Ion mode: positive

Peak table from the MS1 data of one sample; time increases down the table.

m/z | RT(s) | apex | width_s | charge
326.888 | 1047 | 1.7e1 | 6 | -
517.450 | 1047 | 1.7e1 | 5 | -
609.612 | 1048 | 3.6e1 | 6 | -
593.579 | 1048 | 2.7e1 | 4 | -
703.690 | 1048 | 2.3e1 | 8 | -
648.653 | 1048 | 5.2e1 | 4 | -
595.613 | 1048 | 2.7e1 | 6 | -
493.454 | 1048 | 2.1e1 | 7 | -
541.451 | 1048 | 1.1e1 | 3 | -
524.531 | 1049 | 4.1e1 | 4 | -
623.621 | 1049 | 3.8e1 | 6 | -
614.556 | 1049 | 2.8e1 | 6 | -
547.498 | 1049 | 2.4e1 | 4 | -
615.567 | 1049 | 1.7e1 | 5 | -
606.611 | 1049 | 5.5e1 | 5 | -
538.540 | 1049 | 4.6e1 | 6 | -
686.662 | 1049 | 3.8e1 | 5 | 1
631.598 | 1049 | 2.8e1 | 6 | -
732.744 | 1049 | 2.2e1 | 3 | -
575.532 | 1049 | 2.1e1 | 6 | -
484.483 | 1049 | 1.8e1 | 3 | -
564.556 | 1050 | 5.5e1 | 9 | -
215.132 | 1050 | 2.4e1 | 5 | -
519.463 | 1050 | 2.4e1 | 4 | -
558.502 | 1050 | 1.9e1 | 6 | -
479.438 | 1050 | 1.4e1 | 4 | -
745.741 | 1050 | 1.4e1 | 7 | -
660.652 | 1050 | 4.3e1 | 7 | -
586.530 | 1050 | 2.4e1 | 3 | -
557.470 | 1050 | 2.1e1 | 3 | -
598.538 | 1050 | 1.5e1 | 3 | -
786.729 | 1050 | 1.3e1 | 5 | -
578.562 | 1051 | 6.1e1 | 5 | -
646.636 | 1051 | 5.1e1 | 13 | -
702.699 | 1051 | 2.7e1 | 5 | -
615.546 | 1051 | 2.3e1 | 6 | -
700.680 | 1051 | 2.2e1 | 7 | -
643.602 | 1051 | 2.1e1 | 7 | -
712.698 | 1051 | 1.8e1 | 5 | -
229.143 | 1051 | 1.8e1 | 6 | -
690.683 | 1051 | 4.3e1 | 6 | -
574.535 | 1051 | 3.9e1 | 7 | -
652.673 | 1051 | 3.8e1 | 3 | -
628.596 | 1051 | 3.6e1 | 4 | -
520.496 | 1051 | 3.2e1 | 16 | -
639.661 | 1051 | 2.6e1 | 8 | -
496.489 | 1051 | 2.4e1 | 4 | -
679.708 | 1051 | 1.6e1 | 8 | -
182.194 | 1052 | 3.8e1 | 7 | -
508.486 | 1052 | 3.1e1 | 3 | -
575.529 | 1052 | 2.4e1 | 6 | -
339.354 | 1052 | 2.2e1 | 6 | -
573.504 | 1052 | 2.0e1 | 7 | -
629.566 | 1052 | 1.8e1 | 4 | -
530.466 | 1052 | 1.6e1 | 8 | -
635.635 | 1052 | 2.8e1 | 6 | -
226.956 | 1052 | 2.8e1 | 5 | -
539.541 | 1052 | 2.2e1 | 5 | -
532.489 | 1052 | 2.1e1 | 4 | -
569.591 | 1052 | 1.9e1 | 6 | -
689.669 | 1052 | 1.8e1 | 4 | -
481.436 | 1052 | 1.3e1 | 4 | -
650.655 | 1053 | 4.7e1 | 5 | -
630.593 | 1053 | 4.4e1 | 6 | -
588.553 | 1053 | 3.8e1 | 9 | -
577.544 | 1053 | 2.5e1 | 3 | -
703.707 | 1053 | 1.1e1 | 4 | -
602.555 | 1054 | 4.2e1 | 7 | -
538.529 | 1054 | 3.9e1 | 4 | -
504.441 | 1054 | 1.7e1 | 6 | -
495.471 | 1054 | 1.4e1 | 4 | -
171.191 | 1054 | 5.6e1 | 4 | -
568.593 | 1054 | 4.2e1 | 4 | -
498.496 | 1054 | 2.4e1 | 7 | -
541.555 | 1054 | 2.2e1 | 5 | -
728.714 | 1054 | 1.8e1 | 5 | -
491.432 | 1054 | 1.4e1 | 7 | -
173.082 | 1054 | 1.3e1 | 10 | -
102.130 | 1055 | 5.8e1 | 6 | -
136.026 | 1055 | 2.6e1 | 12 | -
443.344 | 1055 | 1.8e1 | 6 | -
542.570 | 1055 | 1.8e1 | 5 | -
105.958 | 1055 | 3.6e1 | 3 | -
537.516 | 1055 | 2.8e1 | 7 | -
617.578 | 1055 | 2.6e1 | 5 | -
100.113 | 1055 | 2.5e1 | 3 | -
581.608 | 1055 | 2.1e1 | 4 | -
682.642 | 1055 | 1.9e1 | 5 | -
797.173 | 1056 | 2.9e1 | 3 | -
145.991 | 1056 | 2.5e1 | 5 | -
572.519 | 1056 | 2.2e1 | 5 | -
691.696 | 1056 | 2.1e1 | 3 | -
545.485 | 1056 | 2.7e1 | 8 | -
250.182 | 1056 | 1.6e1 | 11 | -
622.636 | 1057 | 5.8e1 | 10 | -
467.107 | 1057 | 4.9e1 | 4 | -
688.668 | 1057 | 4.2e1 | 3 | -
690.701 | 1057 | 3.4e1 | 2 | -
531.450 | 1057 | 3.0e1 | 6 | -
521.482 | 1057 | 2.6e1 | 5 | -
509.484 | 1057 | 2.1e1 | 5 | -
722.750 | 1057 | 1.9e1 | 4 | -
362.935 | 1057 | 5.4e1 | 4 | -
566.572 | 1057 | 4.6e1 | 8 | -
413.276 | 1057 | 3.4e1 | 7 | -
566.894 | 1057 | 3.0e1 | 4 | -
634.881 | 1057 | 2.4e1 | 6 | -
605.915 | 1057 | 1.6e1 | 3 | -
740.719 | 1057 | 1.4e1 | 4 | -
578.569 | 1058 | 6.0e1 | 12 | -
616.583 | 1058 | 4.2e1 | 8 | -
674.662 | 1058 | 3.7e1 | 5 | -
498.910 | 1058 | 2.6e1 | 8 | -
645.602 | 1058 | 2.6e1 | 4 | -
704.702 | 1058 | 2.5e1 | 6 | -
102.093 | 1058 | 1.8e1 | 9 | -
147.989 | 1058 | 1.2e1 | 6 | -
190.991 | 1058 | 1.2e1 | 4 | -
338.351 | 1058 | 5.2e1 | 3 | -
579.561 | 1058 | 3.3e1 | 12 | -
603.559 | 1058 | 2.7e1 | 10 | -
546.489 | 1058 | 2.6e1 | 3 | -
668.640 | 1058 | 2.6e1 | 4 | -
557.477 | 1058 | 1.9e1 | 4 | -
339.349 | 1058 | 1.6e1 | 2 | -
768.732 | 1058 | 1.2e1 | 3 | -
650.644 | 1059 | 4.8e1 | 3 | -
581.569 | 1059 | 3.6e1 | 5 | -
656.607 | 1059 | 3.2e1 | 5 | -
600.554 | 1059 | 2.7e1 | 5 | -
469.928 | 1059 | 2.2e1 | 12 | -
558.500 | 1059 | 2.2e1 | 4 | -
679.700 | 1059 | 2.1e1 | 5 | -
671.638 | 1059 | 1.9e1 | 4 | -
401.946 | 1059 | 1.8e1 | 13 | -
702.888 | 1059 | 1.3e1 | 7 | -
660.642 | 1059 | 5.0e1 | 4 | -
550.547 | 1059 | 4.7e1 | 5 | -
652.667 | 1059 | 4.3e1 | 4 | -
549.523 | 1059 | 2.9e1 | 8 | -
517.454 | 1059 | 2.4e1 | 9 | -
694.728 | 1059 | 2.0e1 | 3 | -
632.612 | 1060 | 5.6e1 | 12 | -
524.527 | 1060 | 4.2e1 | 7 | -
503.434 | 1060 | 2.1e1 | 6 | -
702.682 | 1060 | 2.0e1 | 2 | -
726.700 | 1060 | 1.5e1 | 4 | -
721.766 | 1060 | 1.3e1 | 5 | -
582.592 | 1060 | 5.5e1 | 3 | -
540.553 | 1060 | 4.4e1 | 9 | -
607.598 | 1060 | 4.0e1 | 5 | -
526.541 | 1060 | 3.5e1 | 10 | -
510.507 | 1060 | 3.2e1 | 5 | -
535.499 | 1060 | 3.1e1 | 5 | -
551.530 | 1060 | 3.1e1 | 5 | -
669.606 | 1060 | 1.5e1 | 5 | -
536.517 | 1061 | 5.0e1 | 9 | -
676.667 | 1061 | 4.4e1 | 5 | -
616.593 | 1061 | 3.3e1 | 3 | -
498.500 | 1061 | 2.6e1 | 4 | -
599.531 | 1061 | 2.5e1 | 3 | -
129.989 | 1061 | 2.5e1 | 6 | -
569.582 | 1061 | 2.3e1 | 5 | -
640.645 | 1061 | 2.1e1 | 5 | -
783.715 | 1061 | 1.1e1 | 4 | -
564.548 | 1061 | 5.3e1 | 4 | -
630.598 | 1061 | 4.6e1 | 9 | -
522.509 | 1061 | 4.1e1 | 7 | -
507.471 | 1061 | 2.1e1 | 17 | -
480.454 | 1061 | 1.9e1 | 4 | -
514.544 | 1061 | 1.3e1 | 2 | -
662.661 | 1062 | 5.9e1 | 24 | 1
636.649 | 1062 | 5.6e1 | 12 | -
554.567 | 1062 | 4.9e1 | 8 | -
624.644 | 1062 | 4.6e1 | 5 | -
664.676 | 1062 | 4.2e1 | 13 | -
638.664 | 1062 | 3.6e1 | 4 | -
659.624 | 1062 | 2.6e1 | 7 | -
505.457 | 1062 | 2.3e1 | 7 | -
677.685 | 1062 | 2.0e1 | 6 | -
489.426 | 1062 | 1.8e1 | 7 | -
749.757 | 1062 | 1.4e1 | 7 | -
566.565 | 1062 | 5.8e1 | 10 | -
568.588 | 1062 | 5.1e1 | 11 | -
548.531 | 1062 | 3.8e1 | 5 | -
589.537 | 1062 | 3.4e1 | 6 | -
661.629 | 1062 | 3.4e1 | 4 | -
674.672 | 1062 | 3.3e1 | 4 | -
702.696 | 1062 | 2.8e1 | 3 | -
586.537 | 1062 | 2.5e1 | 5 | -
682.631 | 1062 | 2.3e1 | 5 | -
690.679 | 1063 | 3.5e1 | 7 | -
523.511 | 1063 | 2.9e1 | 8 | -
508.494 | 1063 | 2.5e1 | 6 | -
557.478 | 1063 | 2.3e1 | 2 | -
693.722 | 1063 | 1.9e1 | 8 | -
701.687 | 1063 | 1.7e1 | 3 | -
632.626 | 1063 | 5.4e1 | 4 | -
650.671 | 1063 | 4.9e1 | 9 | -
605.583 | 1063 | 3.5e1 | 5 | -
